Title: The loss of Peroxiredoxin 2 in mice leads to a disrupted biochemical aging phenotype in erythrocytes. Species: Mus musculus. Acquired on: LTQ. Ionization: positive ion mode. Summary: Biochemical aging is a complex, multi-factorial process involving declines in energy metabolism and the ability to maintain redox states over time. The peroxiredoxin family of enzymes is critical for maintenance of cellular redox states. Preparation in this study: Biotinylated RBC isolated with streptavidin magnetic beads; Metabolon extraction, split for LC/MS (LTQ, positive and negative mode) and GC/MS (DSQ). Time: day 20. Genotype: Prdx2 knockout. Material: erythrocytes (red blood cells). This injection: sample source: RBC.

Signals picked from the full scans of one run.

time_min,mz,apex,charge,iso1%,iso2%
4.83,634.5,8.8e4,-,-,-
4.83,621.5,7.2e4,-,-,-
4.84,630.3,2.8e5,1,42,-
4.84,631.1,2.7e5,-,-,-
4.84,637.5,2.7e5,-,-,-
4.84,638.4,2.2e5,-,-,-
4.84,639.5,1.6e5,-,-,-
4.84,761.4,1.6e5,-,-,-
4.84,762.3,1.6e5,1,70,-
4.84,753.7,1.5e5,-,-,-
4.84,627.3,1.2e5,-,-,-
4.84,550.2,1.1e5,1,35,-
4.84,543.5,9.1e4,1,47,-
4.84,745.8,9.0e4,1,24,-
4.84,626.0,8.8e4,-,-,-
4.84,555.5,8.3e4,-,-,-
4.84,228.2,8.2e4,-,-,-
4.84,613.0,8.1e4,-,-,-
4.84,645.1,2.8e5,-,-,-
4.84,562.3,2.1e5,1,50,-
4.84,645.9,2.0e5,-,-,-
4.84,646.9,1.5e5,-,-,-
4.84,779.1,1.5e5,1,72,-
4.84,653.2,1.5e5,-,-,-
4.84,770.3,1.5e5,-,-,-
4.84,772.2,1.2e5,-,-,-
4.84,654.0,1.2e5,-,-,-
4.84,549.3,1.2e5,-,-,-
4.84,568.0,1.2e5,-,-,-
4.84,643.4,9.7e4,-,-,-
4.84,561.6,9.6e4,-,-,-
4.84,650.3,8.5e4,-,-,-
4.84,649.4,7.3e4,-,-,-
4.84,785.1,7.2e4,-,-,-
4.85,659.6,2.6e5,1,63,-
4.85,652.3,2.1e5,-,-,-
4.85,667.1,1.6e5,-,-,-
4.85,668.1,1.3e5,-,-,-
4.85,575.5,1.0e5,-,-,-
4.85,788.8,9.3e4,1,57,-
4.85,648.4,8.3e4,-,-,-
4.85,662.0,8.0e4,1,68,-
4.85,796.7,7.9e4,1,43,-
4.85,642.4,7.8e4,-,-,-
4.85,664.8,7.8e4,-,-,-
4.85,787.9,7.4e4,-,-,-
4.86,588.2,1.4e5,-,-,-
4.86,689.9,1.3e5,-,-,-
4.86,681.7,1.3e5,-,-,-
4.86,688.9,1.3e5,-,-,-
4.86,580.6,1.3e5,-,-,-
4.86,581.6,1.2e5,-,-,-
4.86,805.7,9.9e4,1,73,-
4.86,584.5,7.1e4,-,-,-
4.87,607.0,7.9e4,-,-,-
4.87,599.9,7.5e4,-,-,-
4.87,613.4,7.3e4,-,-,-
4.87,586.9,6.8e4,-,-,-
4.87,618.3,1.4e5,-,-,-
4.87,624.6,1.1e5,1,51,-
4.87,605.9,9.3e4,-,-,-
4.87,718.4,7.5e4,-,-,-
4.88,811.0,1.5e5,1,32,-
4.88,503.4,6.8e4,1,37,-
4.89,562.1,7.7e4,-,-,-
4.90,186.2,1.5e5,-,-,-
4.91,218.0,7.2e4,-,-,-
4.92,225.2,1.4e5,-,-,-
4.92,394.5,8.9e4,-,-,-
4.94,542.2,8.9e4,1,26,-
4.94,547.3,7.6e4,1,31,10
4.95,356.1,7.1e4,-,-,-
4.95,377.3,6.7e4,-,-,-
5.04,248.0,2.0e5,1,20,23
5.04,231.1,1.2e5,-,-,-
5.04,185.1,8.0e4,-,-,-
5.04,253.1,7.5e4,-,-,-
5.04,292.0,5.5e5,1,19,-
5.04,297.2,2.5e5,1,20,-
5.04,332.3,9.3e4,-,-,-
5.04,291.4,6.6e4,-,-,-
5.05,394.5,7.5e4,-,-,-
5.06,263.9,1.8e5,1,28,-
5.06,269.2,1.5e5,-,-,-
5.07,232.0,2.4e5,-,-,-
5.07,215.1,1.1e5,-,-,-
5.07,300.2,8.9e4,-,-,-
5.08,302.3,1.9e5,1,23,-
5.08,254.1,1.2e5,-,-,-
5.08,217.1,1.0e5,-,-,-
5.08,291.2,8.6e4,-,-,-
5.08,454.0,7.7e4,-,-,-
5.08,237.1,6.6e4,1,28,-
5.10,431.9,2.6e6,1,25,4
5.10,437.2,5.5e5,1,22,8
5.10,850.9,1.1e5,1,66,-
5.10,845.7,8.3e4,-,-,-
5.10,446.2,8.0e4,1,17,-
5.10,475.1,7.9e4,1,28,-
5.10,239.2,1.0e5,-,-,-
5.10,233.2,8.2e4,-,-,-
5.11,400.4,1.5e5,-,-,-
5.11,234.0,1.3e5,1,27,-
5.11,401.4,7.8e4,-,-,-
5.12,165.0,6.7e4,-,-,-
5.13,417.3,2.0e5,-,-,-
5.13,811.1,1.8e5,1,32,24
5.13,418.4,1.0e5,-,-,-
5.13,426.2,7.8e4,1,41,-
5.13,411.6,7.6e4,-,-,-
5.13,358.3,6.9e4,-,-,-
5.13,804.9,6.7e4,1,71,-
5.14,267.2,7.7e5,1,14,-
5.14,660.9,1.4e5,1,31,-
5.14,510.8,1.1e5,-,-,-
5.14,435.5,1.1e5,-,-,-
5.14,261.9,2.6e6,1,13,2
5.14,245.0,1.0e6,-,-,-
5.14,510.5,1.3e5,-,-,-
5.14,362.0,1.1e5,-,-,-
5.14,216.1,1.1e5,-,-,-
5.15,419.0,2.9e5,-,-,-
5.15,409.2,6.4e4,-,-,-
5.16,435.2,7.8e4,-,-,-
5.16,412.0,6.9e4,-,-,-
5.16,428.3,6.7e4,1,35,-
5.16,246.0,3.2e6,1,14,2
5.16,277.9,2.5e6,1,15,2
5.16,283.2,1.1e6,1,19,-
5.16,229.1,1.1e6,1,16,-
5.16,228.5,3.5e5,-,-,-
5.16,277.2,3.5e5,-,-,-
5.16,251.2,2.7e5,1,17,-
5.16,542.6,1.5e5,-,-,-
5.16,260.1,9.2e4,-,-,-
5.16,762.4,9.0e4,-,-,-
5.17,398.2,8.8e4,-,-,-
5.18,354.2,1.5e7,1,19,3
5.18,359.3,6.2e6,1,20,3
5.18,336.8,8.8e5,1,16,6
5.18,336.2,1.5e5,-,-,-
5.18,732.4,8.6e4,1,19,-
5.18,368.3,7.8e4,-,-,-
5.18,472.2,7.5e4,1,36,-
5.19,340.9,2.3e5,1,25,-
5.19,384.2,2.2e5,-,-,-
5.19,389.3,1.4e5,-,-,-
5.19,376.5,8.9e4,-,-,-
5.20,324.3,1.2e7,1,22,3
5.20,323.6,1.4e6,-,-,-
5.20,346.3,1.3e6,1,22,6
5.20,647.0,7.8e5,1,37,-
5.20,669.2,7.3e5,1,40,10
5.20,746.3,2.6e5,-,-,-
5.20,377.5,2.3e5,1,25,-
5.20,646.0,1.6e5,-,-,-
5.20,375.3,1.5e5,-,-,-
5.20,668.3,1.5e5,-,-,-
5.20,322.4,1.3e5,-,-,-
5.20,345.3,1.1e5,-,-,-
5.20,740.0,8.7e4,-,-,-
5.21,383.1,2.4e5,-,-,-
5.22,810.3,7.5e4,-,-,-
5.22,320.1,6.5e4,-,-,-
5.23,278.0,9.8e4,-,-,-
5.23,436.1,9.7e4,-,-,-
5.24,367.3,1.3e5,-,-,-
5.24,362.1,1.1e5,1,36,-
5.24,260.1,1.1e5,-,-,-
5.24,243.2,7.0e4,-,-,-
5.25,411.2,7.2e4,-,-,-
5.25,445.3,1.0e5,-,-,-
5.26,857.3,1.1e5,-,-,-
5.26,856.6,1.0e5,-,-,-
5.26,477.3,9.0e4,-,-,-
5.26,422.4,7.0e4,-,-,-
5.27,441.3,2.9e5,1,33,11
5.27,423.1,2.4e5,1,39,19
5.27,863.0,1.8e5,1,45,19
5.27,834.9,1.6e5,1,53,15
5.27,854.5,9.1e4,-,-,-
5.28,435.6,3.9e5,1,16,-
5.28,752.6,1.6e5,1,26,22
5.28,313.1,1.3e5,1,33,-
5.28,335.2,1.3e5,-,-,-
5.28,810.9,1.3e5,1,33,-
5.28,322.3,1.2e5,-,-,-
5.28,793.3,7.6e4,1,50,-
5.28,746.2,6.7e4,-,-,-
5.28,329.8,5.6e5,1,20,-
5.28,858.9,4.4e5,1,52,22
5.28,858.3,1.1e5,-,-,-
5.28,437.0,1.1e5,-,-,-
5.28,747.7,6.5e4,-,-,-
5.29,419.0,1.1e6,1,26,-
5.29,435.3,4.8e5,-,-,-
5.29,859.1,3.7e5,1,61,26
5.29,477.9,2.5e5,1,33,-
5.29,829.4,8.5e4,1,67,-
5.29,433.5,6.8e4,-,-,-
